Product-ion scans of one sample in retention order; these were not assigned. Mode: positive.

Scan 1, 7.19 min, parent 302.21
(131.947,4) (143.105,21) (171.010,100) (185.138,26) (260.819,6) (267.059,3) (272.049,2) (280.717,2) (284.086,22)

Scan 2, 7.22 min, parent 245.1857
(86.000,86) (87.045,87) (132.011,9) (200.215,14) (204.987,13) (210.900,7) (222.272,10) (228.091,51) (229.020,100) (236.798,16)

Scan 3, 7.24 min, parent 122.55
(79.000,9) (88.034,54) (94.013,83) (95.012,41) (96.000,7) (102.067,52) (104.084,85) (104.988,100) (106.885,22) (110.953,34)

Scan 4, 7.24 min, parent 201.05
(94.993,27) (110.999,20) (113.921,46) (128.955,32) (150.958,13) (154.984,11) (158.980,20) (159.904,67) (180.009,13) (182.931,100)

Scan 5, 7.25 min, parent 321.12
(100.013,30) (153.106,29) (156.066,67) (190.788,41) (236.846,37) (245.232,32) (260.913,100) (274.884,53) (285.092,60) (303.160,85)

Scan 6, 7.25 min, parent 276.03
(205.130,10) (207.243,9) (231.856,12) (233.967,16) (234.854,100) (239.892,5) (241.042,9) (257.138,13) (258.115,15) (259.007,22)

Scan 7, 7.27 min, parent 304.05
(185.938,21) (222.061,18) (223.282,9) (236.129,11) (258.898,25) (262.850,100) (280.807,23) (286.187,34) (287.028,25) (291.963,11)

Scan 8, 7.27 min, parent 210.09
(150.065,7) (154.085,10) (165.052,8) (169.009,46) (180.155,9) (181.121,21) (182.073,100) (183.044,17) (192.960,42) (194.060,17)

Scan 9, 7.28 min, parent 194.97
(88.900,7) (106.942,2) (133.093,8) (134.952,19) (137.933,7) (151.057,2) (153.016,4) (153.877,100) (177.098,11) (178.140,3)

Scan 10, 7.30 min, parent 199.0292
(68.879,37) (80.935,30) (82.904,61) (92.951,27) (94.955,32) (96.941,56) (99.939,26) (107.103,36) (110.983,27) (157.932,100)

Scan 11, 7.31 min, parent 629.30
(347.419,44) (474.526,58) (513.911,38) (538.162,58) (538.753,73) (582.941,42) (592.640,41) (593.292,100) (611.946,57) (620.205,75)

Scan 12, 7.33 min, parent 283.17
(88.902,49) (132.997,100) (134.036,3) (177.008,81) (195.062,22) (210.996,3) (220.970,5) (239.104,18) (247.305,3) (265.058,16)

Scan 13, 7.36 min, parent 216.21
(130.870,4) (160.078,4) (169.864,11) (171.132,67) (174.977,100) (193.076,13) (198.180,27) (199.200,31) (200.070,5) (204.944,12)

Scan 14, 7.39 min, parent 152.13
(107.992,31) (108.847,5) (110.122,3) (111.046,12) (111.980,3) (121.980,4) (124.982,6) (130.885,19) (134.015,25) (135.120,100)

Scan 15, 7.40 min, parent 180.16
(108.875,13) (121.030,16) (123.062,25) (138.112,31) (138.887,63) (151.963,59) (160.147,22) (162.018,100) (162.972,46) (165.869,16)

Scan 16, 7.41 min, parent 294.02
(160.014,5) (223.192,5) (234.102,5) (237.090,7) (249.098,10) (252.854,100) (276.206,17) (277.128,7) (284.990,12) (288.129,10)

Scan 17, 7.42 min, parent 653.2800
(263.039,8) (435.146,6) (463.151,33) (481.258,6) (502.206,5) (546.024,27) (564.186,73) (634.326,5) (635.168,100) (644.863,6)

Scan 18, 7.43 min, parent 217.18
(127.006,41) (154.920,60) (156.820,12) (160.891,16) (172.074,21) (172.995,16) (175.026,61) (175.881,62) (185.085,12) (199.026,100)

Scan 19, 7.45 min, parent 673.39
(400.090,100) (452.402,37) (488.328,35) (515.084,27) (523.375,35) (532.422,36) (541.491,44) (634.648,27) (654.908,55) (655.465,56)

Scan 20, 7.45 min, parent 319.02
(231.153,5) (247.933,5) (261.108,100) (273.110,10) (278.014,14) (284.138,9) (294.222,8) (300.336,6) (301.260,37) (309.852,10)

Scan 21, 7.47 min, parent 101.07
(58.034,4) (59.011,44) (59.903,100) (82.981,26) (84.053,20)

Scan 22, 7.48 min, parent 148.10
(69.030,17) (71.924,100) (86.034,59) (102.104,38) (103.046,14) (120.083,18) (124.084,17) (129.891,90) (135.933,53) (136.863,23)

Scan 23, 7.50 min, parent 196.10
(84.062,13) (133.103,13) (149.925,17) (151.059,13) (153.939,16) (154.911,78) (160.934,46) (167.888,16) (178.128,53) (179.066,100)

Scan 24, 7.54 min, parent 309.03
(120.049,10) (249.159,13) (262.918,88) (267.320,25) (267.928,100) (275.161,10) (285.211,10) (291.122,71) (300.171,39) (300.760,10)

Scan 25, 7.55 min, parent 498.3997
(230.991,51) (271.239,60) (405.319,42) (450.000,45) (465.884,32) (466.810,39) (480.308,100) (481.319,65) (489.107,41) (490.254,99)

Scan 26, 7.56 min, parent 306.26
(144.963,11) (252.829,4) (260.055,2) (264.962,3) (271.090,3) (287.899,11) (289.011,100)

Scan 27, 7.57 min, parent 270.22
(111.065,13) (136.152,12) (208.171,13) (224.057,17) (225.098,43) (225.939,20) (229.094,30) (234.954,16) (252.120,100) (253.134,99)

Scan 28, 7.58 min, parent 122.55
(80.913,33) (82.086,25) (93.954,14) (94.942,100) (104.097,57) (104.986,67) (113.036,48)

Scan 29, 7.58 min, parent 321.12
(143.102,58) (155.978,55) (170.993,100) (172.194,11) (257.962,14) (260.943,59) (284.951,64) (285.943,18) (303.078,64) (311.970,11)

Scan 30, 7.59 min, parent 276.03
(161.211,7) (229.915,8) (233.976,28) (234.841,100) (240.904,20) (258.310,27) (259.087,41) (260.946,11) (263.022,10) (267.192,17)

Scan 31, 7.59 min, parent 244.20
(125.146,6) (132.059,7) (181.947,7) (198.178,14) (199.203,75) (203.113,100) (209.165,19) (222.987,9) (226.077,58) (227.002,45)

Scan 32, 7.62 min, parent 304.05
(182.963,22) (220.051,21) (224.213,56) (245.075,36) (262.867,100) (269.259,43) (280.869,36) (285.047,29) (286.143,29) (286.756,22)

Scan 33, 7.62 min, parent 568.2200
(199.045,6) (270.163,12) (281.142,5) (288.224,14) (352.161,14) (385.206,13) (403.138,100) (506.192,6) (532.079,13) (550.053,40)

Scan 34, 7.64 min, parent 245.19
(85.988,100) (132.057,12) (187.079,4) (199.121,23) (200.106,2) (227.012,14)

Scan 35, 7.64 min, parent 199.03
(68.947,50) (80.872,64) (82.917,97) (92.971,43) (94.947,56) (96.959,100) (106.968,54) (114.056,40) (121.004,53) (157.884,91)

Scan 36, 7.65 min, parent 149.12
(72.878,74) (90.968,10) (108.877,13) (116.918,18) (121.006,37) (127.921,100) (129.030,10) (131.095,22) (136.984,18) (145.832,19)

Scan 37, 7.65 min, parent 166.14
(83.900,4) (119.939,100) (123.855,6) (124.953,36) (126.101,7) (137.139,5) (138.072,25) (147.973,32) (148.983,62) (166.137,32)

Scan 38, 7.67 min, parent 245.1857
(86.007,100) (86.977,72) (131.985,13) (132.960,8) (200.115,40) (201.190,13) (203.019,6) (204.831,10) (228.065,28) (229.048,46)

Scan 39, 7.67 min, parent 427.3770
(129.147,58) (269.038,100) (286.986,84) (298.033,15) (381.205,25) (391.376,16) (403.309,18) (409.093,18) (410.166,15) (418.294,24)

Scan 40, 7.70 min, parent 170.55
(71.890,12) (88.941,100) (124.098,4) (128.982,3) (130.055,3) (152.101,15) (153.019,4)

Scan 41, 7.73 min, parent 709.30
(243.141,9) (302.010,6) (441.336,7) (459.106,26) (572.235,13) (577.181,8) (590.251,100) (608.016,7) (645.372,11) (691.303,60)

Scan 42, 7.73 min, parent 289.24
(145.093,46) (217.204,20) (219.019,16) (243.122,100) (247.223,44) (247.941,56) (265.861,35) (271.029,74) (272.092,23) (279.716,24)

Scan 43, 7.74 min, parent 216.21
(116.100,5) (144.079,17) (170.044,9) (171.128,35) (174.067,16) (174.899,100) (180.159,8) (192.989,4) (198.243,21) (198.982,58)

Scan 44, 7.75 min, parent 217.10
(127.035,2) (132.059,3) (143.967,100) (170.911,23) (173.013,22) (174.898,3) (188.208,3) (199.065,3) (200.020,2) (208.078,2)

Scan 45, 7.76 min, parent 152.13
(84.930,10) (89.986,21) (107.142,15) (107.867,97) (110.914,63) (124.100,39) (131.989,13) (134.060,100) (134.899,91) (140.053,77)

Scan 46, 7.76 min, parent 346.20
(187.010,35) (201.082,20) (215.075,73) (229.070,100) (293.184,18) (300.041,19) (301.082,18) (314.126,17) (328.251,50) (329.065,15)

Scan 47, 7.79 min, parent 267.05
(100.060,14) (149.072,20) (199.133,20) (211.091,35) (217.192,23) (221.021,80) (225.830,83) (231.200,16) (238.857,15) (249.126,100)

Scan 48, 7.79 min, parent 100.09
(54.949,25) (57.002,48) (58.046,18) (71.000,7) (81.965,19) (82.884,100)

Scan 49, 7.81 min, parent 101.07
(56.028,17) (58.921,100) (71.961,7) (73.074,11) (83.015,43) (84.059,20)

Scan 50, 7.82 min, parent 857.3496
(470.402,14) (549.320,14) (559.262,21) (572.759,16) (577.189,54) (656.402,13) (674.341,32) (692.278,66) (821.292,39) (839.249,100)

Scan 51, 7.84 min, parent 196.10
(84.053,6) (134.873,6) (153.896,15) (154.931,100) (160.881,56) (164.067,7) (175.219,21) (177.026,8) (178.139,16) (179.032,46)

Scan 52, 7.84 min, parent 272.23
(93.874,3) (178.225,3) (183.031,10) (214.135,7) (227.274,100) (230.913,8) (253.906,8) (255.064,23) (260.013,3)

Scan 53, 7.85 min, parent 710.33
(369.754,39) (495.366,33) (506.561,48) (513.290,87) (514.437,44) (529.366,58) (669.489,39) (692.634,100) (693.204,78) (701.604,62)

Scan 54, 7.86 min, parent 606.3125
(182.044,3) (279.088,100) (390.097,13) (407.922,15) (452.757,2) (466.147,2) (538.667,3) (549.677,3) (588.243,12) (597.236,4)

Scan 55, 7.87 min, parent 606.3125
(279.145,100) (280.107,37) (344.199,33) (408.143,19) (409.228,31) (442.321,13) (458.167,17) (508.285,13) (589.430,13) (590.185,21)

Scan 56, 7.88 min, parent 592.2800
(402.147,30) (444.944,21) (526.291,18) (526.906,25) (532.816,33) (554.994,19) (556.433,100) (573.862,38) (583.102,32) (583.883,29)

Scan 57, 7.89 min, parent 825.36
(431.310,5) (469.982,8) (535.048,9) (617.089,43) (635.260,91) (718.307,58) (736.173,87) (775.392,5) (789.333,20) (807.343,100)

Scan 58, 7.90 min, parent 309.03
(184.138,8) (263.044,67) (267.874,100) (272.850,30) (281.846,12) (285.922,16) (290.220,22) (290.809,26) (291.328,20) (300.732,26)

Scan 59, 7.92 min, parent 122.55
(67.978,35) (81.051,26) (88.038,20) (94.921,100) (103.913,31) (106.027,13) (109.961,13)

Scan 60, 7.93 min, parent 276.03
(196.078,17) (204.958,25) (222.913,22) (234.144,60) (234.762,100) (239.265,19) (240.088,45) (252.884,21) (258.055,57) (258.877,27)

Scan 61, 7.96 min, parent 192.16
(118.987,31) (146.870,7) (149.044,17) (149.825,31) (150.870,100) (155.891,12) (165.132,5) (168.929,19) (174.172,25) (174.979,10)

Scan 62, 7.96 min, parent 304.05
(188.137,10) (205.018,100) (218.921,3) (258.100,4) (262.907,18) (269.045,3) (280.878,3) (285.217,4) (286.096,5) (287.106,2)

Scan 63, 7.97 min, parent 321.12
(155.997,45) (243.123,22) (254.924,20) (261.065,100) (274.969,67) (275.972,24) (279.888,21) (284.984,34) (303.121,94) (303.821,59)

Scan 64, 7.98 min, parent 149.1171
(72.919,100) (116.979,59) (130.969,58)

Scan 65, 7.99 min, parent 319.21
(171.145,100) (229.757,11) (272.807,9) (277.194,21) (278.054,15) (281.108,7) (287.186,7) (290.901,5) (301.127,18) (309.808,8)

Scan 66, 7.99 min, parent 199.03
(68.948,50) (81.030,44) (82.974,93) (92.954,36) (95.054,53) (96.984,100) (106.980,54) (111.003,47) (121.003,48) (157.918,100)

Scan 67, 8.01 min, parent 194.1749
(57.948,7) (99.873,4) (134.938,20) (148.990,30) (151.897,8) (152.876,100) (166.136,3) (170.874,3) (176.046,3) (177.144,4)

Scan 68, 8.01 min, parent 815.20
(324.764,88) (476.030,68) (582.440,30) (618.430,84) (644.208,31) (650.124,44) (665.245,71) (682.050,100) (777.495,64) (798.554,92)

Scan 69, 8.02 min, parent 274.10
(192.211,28) (196.077,42) (218.240,19) (229.182,17) (232.215,21) (232.966,100) (237.953,23) (238.982,30) (255.806,44) (257.030,62)

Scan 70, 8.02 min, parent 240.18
(194.092,7) (195.053,100) (198.046,8) (198.820,22) (203.960,6) (211.102,13) (220.127,9) (222.114,26) (222.960,55) (231.161,7)

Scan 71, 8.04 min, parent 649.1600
(370.230,30) (480.756,32) (498.938,75) (501.571,68) (517.236,61) (543.061,42) (583.174,56) (584.735,28) (630.612,55) (631.327,100)

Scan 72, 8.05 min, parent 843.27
(497.257,30) (518.456,23) (692.531,30) (709.306,9) (713.134,100) (825.167,4)

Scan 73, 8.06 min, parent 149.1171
(59.987,7) (72.957,47) (73.919,90) (87.964,3) (117.053,3) (118.027,38) (121.886,5) (132.013,100) (133.072,9)

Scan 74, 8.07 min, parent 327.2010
(132.980,100) (176.986,47) (195.101,3) (221.048,28) (239.047,24) (265.101,3) (283.124,19) (291.195,2) (309.100,16)

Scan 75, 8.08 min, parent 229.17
(154.070,4) (155.134,5) (168.098,25) (169.077,28) (170.078,4) (184.129,4) (186.049,85) (187.047,100) (210.097,27) (211.093,34)

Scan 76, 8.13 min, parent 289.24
(123.134,16) (136.868,14) (229.124,24) (233.133,14) (243.201,89) (245.309,17) (247.892,98) (253.115,32) (267.172,14) (271.047,100)

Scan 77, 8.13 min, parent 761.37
(348.246,50) (533.289,53) (581.301,51) (607.616,83) (624.991,60) (642.390,86) (666.362,100) (694.519,69) (722.044,62) (742.672,56)

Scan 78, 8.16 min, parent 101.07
(54.937,7) (59.903,100) (73.081,3) (83.030,34)

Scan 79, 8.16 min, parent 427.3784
(129.056,20) (173.102,6) (269.088,100) (287.046,64) (324.263,5) (363.949,26) (372.066,7) (390.939,9) (408.953,38) (411.711,20)

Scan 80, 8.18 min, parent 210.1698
(137.995,2) (151.116,2) (153.970,7) (168.109,3) (168.948,27) (183.075,4) (192.180,11) (193.052,100) (193.971,11)

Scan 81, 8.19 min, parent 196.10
(132.973,20) (134.068,12) (151.050,11) (153.201,13) (153.988,16) (154.869,100) (160.953,85) (174.993,20) (178.099,62) (179.118,61)

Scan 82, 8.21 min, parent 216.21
(146.986,7) (159.973,13) (170.922,18) (172.153,11) (174.893,100) (179.056,11) (186.066,10) (195.235,10) (197.917,38) (199.077,28)

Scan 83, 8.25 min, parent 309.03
(99.954,26) (193.047,37) (210.154,100) (211.092,18) (262.999,46) (266.137,23) (267.763,43) (273.151,9) (291.065,53) (292.083,6)

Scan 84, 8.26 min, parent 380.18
(119.909,21) (166.040,100) (169.148,6) (187.101,4) (215.052,61) (262.022,4) (281.104,8) (335.185,6) (362.008,26) (363.175,5)

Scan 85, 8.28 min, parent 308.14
(99.901,18) (165.076,7) (193.037,20) (210.094,100) (248.139,3) (266.109,15) (269.849,5) (271.749,4) (290.126,5) (291.085,19)

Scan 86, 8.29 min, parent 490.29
(302.082,8) (320.120,14) (341.219,39) (359.035,23) (410.189,8) (423.278,12) (432.142,10) (454.172,84) (472.129,100) (480.893,18)

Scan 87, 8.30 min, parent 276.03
(230.748,8) (233.897,35) (234.878,100) (239.923,51) (252.177,20) (252.941,13) (257.237,14) (258.228,27) (259.170,21) (270.124,24)

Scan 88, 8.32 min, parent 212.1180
(93.947,87) (118.969,100) (195.053,97)

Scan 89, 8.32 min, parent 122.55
(80.997,34) (94.966,41) (103.856,100) (106.051,13) (113.044,63)

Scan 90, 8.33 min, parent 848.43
(396.924,6) (528.405,5) (594.287,4) (612.272,18) (630.437,22) (708.272,4) (725.225,29) (726.390,11) (743.193,100) (830.279,12)

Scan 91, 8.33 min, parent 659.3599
(340.344,5) (409.271,4) (415.262,3) (441.134,4) (459.204,100) (540.321,28) (599.978,2) (613.366,3) (641.219,16) (646.591,3)

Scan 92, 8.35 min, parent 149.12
(58.954,3) (72.885,100) (103.987,3) (117.055,31) (130.977,45)

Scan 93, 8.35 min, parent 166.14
(114.122,5) (115.890,5) (120.069,41) (124.107,8) (124.950,20) (126.044,4) (133.913,7) (138.038,6) (148.014,12) (148.984,100)

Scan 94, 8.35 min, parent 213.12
(93.895,90) (94.997,15) (118.942,100) (119.955,19) (195.059,86) (196.128,34)

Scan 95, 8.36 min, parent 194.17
(57.978,5) (91.983,3) (116.975,3) (118.040,5) (134.944,23) (138.119,4) (151.874,6) (152.896,100) (166.089,3) (176.134,5)

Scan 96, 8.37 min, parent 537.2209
(212.169,55) (300.052,47) (311.013,34) (357.328,19) (386.115,20) (447.930,36) (462.294,67) (479.528,58) (499.422,100) (528.809,48)

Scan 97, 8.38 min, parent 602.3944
(470.338,41) (486.118,52) (487.294,100) (543.387,54) (545.788,52) (551.083,43) (563.723,47) (565.305,54) (584.188,100) (588.475,41)

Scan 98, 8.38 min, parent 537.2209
(215.070,43) (277.212,46) (433.245,68) (438.898,51) (476.227,100) (484.732,67) (496.130,47) (520.447,64) (521.129,68) (529.030,49)

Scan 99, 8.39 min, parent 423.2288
(212.183,100) (239.858,9) (340.767,10) (349.216,17) (362.102,11) (377.145,8) (387.360,8) (401.431,14) (405.242,18) (406.216,8)

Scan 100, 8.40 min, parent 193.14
(58.888,22) (101.096,2) (116.934,87) (135.000,5) (151.836,100) (169.902,3) (174.979,31)

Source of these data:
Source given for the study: sea water
Instrument: TSQ Vantage (Thermo Scientific)
This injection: method: reverse phase LC, TSQ Vantage SRM, ESI; material: surface seawater; setting: coastal bay, surface water
Project: MetaboLights MTBLS293 - GNPS Metabolites from surface seawater collected in Narragansett Bay
